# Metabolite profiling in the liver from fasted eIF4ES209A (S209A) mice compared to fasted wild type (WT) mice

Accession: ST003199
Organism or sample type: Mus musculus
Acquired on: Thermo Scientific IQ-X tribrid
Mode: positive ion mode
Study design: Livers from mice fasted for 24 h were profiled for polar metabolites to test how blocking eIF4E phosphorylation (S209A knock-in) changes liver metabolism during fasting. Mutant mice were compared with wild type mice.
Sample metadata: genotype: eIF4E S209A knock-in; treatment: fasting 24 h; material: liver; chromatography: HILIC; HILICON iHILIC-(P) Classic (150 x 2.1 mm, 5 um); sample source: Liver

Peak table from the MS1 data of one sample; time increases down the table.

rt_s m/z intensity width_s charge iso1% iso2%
764 200.128 3.5e4 85 - - -
764 321.913 3.2e4 19 - - -
764 776.738 2.5e4 6 - - -
766 400.245 7.4e4 83 - - -
766 257.150 6.5e4 82 - - -
766 96.044 6.1e4 86 - - -
766 127.050 5.7e4 85 - - -
766 212.107 5.5e4 52 - - -
766 903.934 4.2e4 11 - - -
766 228.196 4.1e4 83 - - -
766 979.051 3.4e4 25 - - -
766 323.197 2.7e4 85 - - -
766 218.139 2.4e4 82 - - -
767 284.870 1.8e5 19 - - -
767 306.852 4.7e4 24 - - -
767 116.082 4.4e4 19 - - -
767 714.727 4.1e4 35 - - -
767 940.214 3.8e4 16 - - -
767 114.055 3.0e4 88 - - -
767 206.118 2.7e4 86 - - -
769 939.931 4.2e4 9 - - -
769 120.056 3.2e4 86 - - -
769 97.076 3.0e4 98 - - -
769 322.826 2.9e4 19 - - -
769 87.055 2.9e4 85 - - -
769 113.035 2.7e4 75 - - -
771 904.050 5.9e4 9 - - -
771 904.245 4.2e4 13 - - -
771 143.082 4.0e4 88 - - -
772 870.456 4.5e4 11 - - -
772 903.858 4.0e4 9 - - -
774 810.460 3.7e4 52 - - -
775 839.512 3.3e4 25 - - -
777 226.144 6.9e4 86 - - -
777 162.076 6.2e4 93 - - -
777 835.258 5.4e4 8 - - -
777 979.218 5.1e4 13 - - -
777 158.154 5.0e4 90 - - -
777 123.085 3.9e4 78 - - -
777 779.793 3.6e4 11 - - -
777 405.200 3.6e4 44 - - -
777 242.175 3.2e4 85 - - -
777 216.067 2.6e4 35 - - -
777 141.051 2.5e4 17 - - -
777 322.213 2.4e4 86 - - -
778 239.139 1.7e5 82 - - -
778 97.991 1.3e5 91 - - -
778 383.219 8.5e4 82 1 20 -
778 313.176 5.3e4 78 - - -
778 333.169 5.3e4 33 - - -
778 940.130 5.0e4 25 - - -
778 783.578 4.6e4 8 - - -
778 779.520 3.1e4 22 - - -
778 170.118 3.0e4 74 - - -
778 209.173 2.9e4 94 - - -
778 933.583 2.6e4 8 - - -
778 366.211 2.4e4 78 - - -
778 138.055 2.4e4 41 - - -
780 870.603 3.3e4 14 - - -
782 123.040 2.2e5 91 1 11 17
782 202.180 1.5e5 90 - - -
782 903.896 6.3e4 11 - - -
782 714.643 5.9e4 24 - - -
782 870.567 5.2e4 22 - - -
782 244.191 2.9e4 85 - - -
783 74.096 2.8e5 93 - - -
783 74.060 9.8e4 86 - - -
783 114.091 5.7e4 90 - - -
783 979.094 4.9e4 11 - - -
783 97.040 4.7e4 88 - - -
783 109.076 4.5e4 86 - - -
783 198.209 3.5e4 46 - - -
783 122.006 2.9e4 83 - - -
785 252.144 1.6e5 85 - - -
785 241.155 6.9e4 82 - - -
785 129.066 6.9e4 88 - - -
785 372.320 5.7e4 85 - - -
785 200.184 4.2e4 90 - - -
785 100.039 3.7e4 85 - - -
786 337.900 2.5e5 9 - - -
786 342.855 7.0e4 11 - - -
786 903.740 6.4e4 11 - - -
786 839.331 5.6e4 6 - - -
786 125.107 2.6e4 88 - - -
786 141.051 2.5e4 28 - - -
788 364.837 3.8e4 9 - - -
788 146.092 3.1e4 80 - - -
788 98.060 2.6e4 246 - - -
789 99.055 1.1e5 86 - - -
789 365.208 8.1e4 83 - - -
789 228.232 5.1e4 88 - - -
789 714.728 4.2e4 13 - - -
789 105.066 3.4e4 41 - - -
789 82.014 2.9e4 75 - - -
789 240.143 2.6e4 80 - - -
789 215.094 2.5e4 49 - - -
789 250.988 2.4e4 61 - - -
793 903.935 6.9e4 9 - - -
793 127.087 3.4e4 86 - - -
793 88.022 2.5e4 109 - - -
796 72.081 8.1e4 86 - - -
796 158.097 5.0e4 93 - - -
796 187.108 4.3e4 86 - - -
796 904.128 4.0e4 24 - - -
796 110.060 3.2e4 98 - - -
796 96.957 3.1e4 82 - - -
796 332.186 2.9e4 83 - - -
796 167.082 2.6e4 86 - - -
797 95.060 3.4e5 83 - - -
797 371.316 2.2e5 86 - - -
797 250.119 1.3e5 86 - - -
797 172.153 9.0e4 91 - - -
797 279.159 8.9e4 85 - - -
797 127.073 6.6e4 74 - - -
797 142.948 6.1e4 44 - - -
797 126.055 5.8e4 86 - - -
797 145.134 4.4e4 86 - - -
797 128.082 3.9e4 50 - - -
797 810.698 3.7e4 11 - - -
797 139.050 3.6e4 86 - - -
797 939.971 3.0e4 11 - - -
797 185.092 3.0e4 86 - - -
797 120.972 2.6e4 44 - - -
797 330.204 2.5e4 85 - - -
797 763.401 2.4e4 11 - - -
799 149.023 9.0e4 86 - - -
799 83.060 7.6e4 88 - - -
799 251.055 3.9e4 24 - - -
799 209.165 2.9e4 85 - - -
800 979.178 3.4e4 19 - - -
800 168.066 3.0e4 80 - - -
802 113.071 6.6e4 90 - - -
802 166.086 5.6e4 86 - - -
802 252.048 4.9e4 19 - - -
802 903.857 4.0e4 9 - - -
802 160.181 3.8e4 27 - - -
802 203.223 2.9e4 25 - - -
804 146.165 1.6e5 31 - - -
804 169.134 1.4e5 88 - - -
804 870.456 5.0e4 16 - - -
804 102.055 4.7e4 86 - - -
804 839.477 3.4e4 22 - - -
804 180.904 3.3e4 28 - - -
804 309.218 2.9e4 86 - - -
804 810.666 2.7e4 14 - - -
804 202.886 2.4e4 19 - - -
805 186.944 3.0e4 27 - - -
805 242.879 2.5e4 14 - - -
807 164.930 4.7e4 41 - - -
807 186.912 3.4e4 13 - - -
807 226.905 3.1e4 11 - - -
807 202.922 2.9e4 30 - - -
808 234.918 1.7e5 11 - - -
808 168.946 1.4e5 11 - - -
808 274.911 1.3e5 9 - - -
808 295.999 9.0e4 9 - - -
808 340.883 5.7e4 8 - - -
808 297.997 4.4e4 8 - - -
808 208.939 3.0e4 8 - - -
808 380.875 3.0e4 6 - - -
810 290.885 1.1e5 11 - - -
810 190.876 5.0e4 8 - - -
810 356.857 4.8e4 11 - - -
810 269.108 4.5e4 88 - - -
810 396.849 4.0e4 9 - - -
810 124.904 3.3e4 9 - - -
811 250.892 1.4e5 13 - - -
811 412.823 3.4e4 6 - - -
813 421.174 5.7e4 8 - - -
813 870.494 4.8e4 6 - - -
813 372.831 4.7e4 8 - - -
813 103.087 3.5e4 85 - - -
815 140.878 2.6e4 8 - - -
821 232.842 3.1e5 13 - - -
821 314.788 2.4e5 11 - - -
821 382.797 1.0e5 11 - - -
821 316.786 8.4e4 11 - - -
821 94.931 6.6e4 11 - - -
821 436.727 6.2e4 11 - - -
821 180.872 6.1e4 13 - - -
821 276.832 5.6e4 13 - - -
821 558.665 5.0e4 10 - - -
821 370.755 4.7e4 11 - - -
821 160.895 4.6e4 13 - - -
821 176.868 4.0e4 11 - - -
821 520.709 3.7e4 13 - - -
821 138.920 3.5e4 13 - - -
821 164.898 3.5e4 15 - - -
821 144.922 2.6e4 10 - - -
821 302.810 2.6e4 13 - - -
821 400.769 2.4e4 11 - - -
821 438.725 2.4e4 13 - - -
823 354.781 2.3e5 13 1 3 34
823 420.753 1.4e5 11 - - -
823 340.805 1.2e5 11 - - -
823 460.745 9.6e4 11 - - -
823 234.840 8.3e4 13 - - -
823 526.717 7.3e4 11 - - -
823 476.719 5.8e4 13 - - -
823 398.771 5.6e4 13 - - -
